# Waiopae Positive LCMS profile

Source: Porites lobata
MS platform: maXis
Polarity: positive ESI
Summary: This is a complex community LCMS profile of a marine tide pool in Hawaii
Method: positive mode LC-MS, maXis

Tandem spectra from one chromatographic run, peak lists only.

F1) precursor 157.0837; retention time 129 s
157.0848  1000
147.0464  191
141.1015  153
135.0204  164
134.0265  233
100.0476  237

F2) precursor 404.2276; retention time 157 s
404.2282  1000
402.2099  359
390.1930  245
360.8684  291
308.0833  227
202.1082  214
197.1320  250
186.1205  214
175.1517  277
132.1512  205
132.1004  273
107.0474  218
104.1070  482
98.0588  205

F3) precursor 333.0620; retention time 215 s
333.0597  772
331.2115  1000
313.1859  391
311.1553  424
286.0648  391
279.8438  446
256.0128  761
201.1192  380
198.1301  402
190.8733  489
188.0871  391
179.1080  565
136.1250  380
132.0749  413

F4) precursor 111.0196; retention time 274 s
111.0203  1000
108.0143  920
106.0150  968
100.0276  349
100.0071  476
99.0142  587
97.0296  778
97.0120  698
96.0070  889
89.0002  603
88.0209  698
86.9988  476
84.0530  540
78.9943  333

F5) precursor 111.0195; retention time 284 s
111.0170  1000
109.0178  868
101.0125  544
100.0515  618
100.0143  868
99.0121  750
98.0056  500
97.9505  515
97.0277  838
97.0081  706
91.0263  441
88.0210  618
88.0032  706
87.0034  971

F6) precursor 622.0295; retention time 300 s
622.0292  1000
583.2128  274
580.2462  246
508.0593  263
476.0166  246
411.1500  269
384.1873  257
304.8947  383
285.9536  251
269.1476  251
263.1950  326
242.9302  366
185.1290  326
88.9515  251

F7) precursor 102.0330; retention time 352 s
97.0279  1000
92.0214  163
90.9525  141
89.9201  98
88.0231  880
84.0787  489
79.0155  478

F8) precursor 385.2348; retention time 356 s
385.2354  1000
383.2718  213
383.2198  224
367.2178  230
366.2305  236
347.2132  218
311.2391  322
307.2460  276
277.1888  213
259.0885  305
231.1753  299
197.1151  241
190.1293  276
179.1477  230

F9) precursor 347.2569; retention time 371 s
345.2423  871
329.2444  887
325.0591  903
312.2606  855
244.1681  726
217.1641  710
189.1682  871
189.1435  646
183.1403  984
165.0952  710
151.1127  1000
109.0990  710
107.0839  710
93.0675  710

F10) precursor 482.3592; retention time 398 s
482.3583  1000
448.2733  121
403.2890  124
335.2176  121
268.1856  124
247.2159  141
185.0935  138
184.0755  228
170.0705  130
165.0925  118
155.0140  144
125.0019  146
104.1064  516
99.0812  149

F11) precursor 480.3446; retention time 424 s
480.3479  1000
367.1467  420
341.3118  266
309.3303  378
308.3292  434
284.1729  315
283.1726  434
197.0762  301
184.0758  524
166.0676  322
133.0844  308
104.1075  336
101.0705  273
89.0566  371

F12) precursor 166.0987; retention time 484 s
166.1009  1000
148.0927  350
125.0863  165
124.0879  650
119.9583  24
108.0581  184
107.0641  121
84.0606  170

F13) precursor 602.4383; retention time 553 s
602.4419  1000
600.4059  175
599.4519  170
585.4894  220
585.4124  175
283.0900  190
269.1286  180
267.1067  190
247.0075  175
231.2243  200
198.0100  175
193.1190  235
180.9838  185
149.1010  225

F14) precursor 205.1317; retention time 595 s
205.1304  1000
189.1163  260
188.1141  244
165.1106  286
164.1132  353
163.0933  344
160.1057  311
149.1055  454
148.0923  403
135.1060  420
135.0898  252
134.0956  378
125.1192  244
124.0849  319
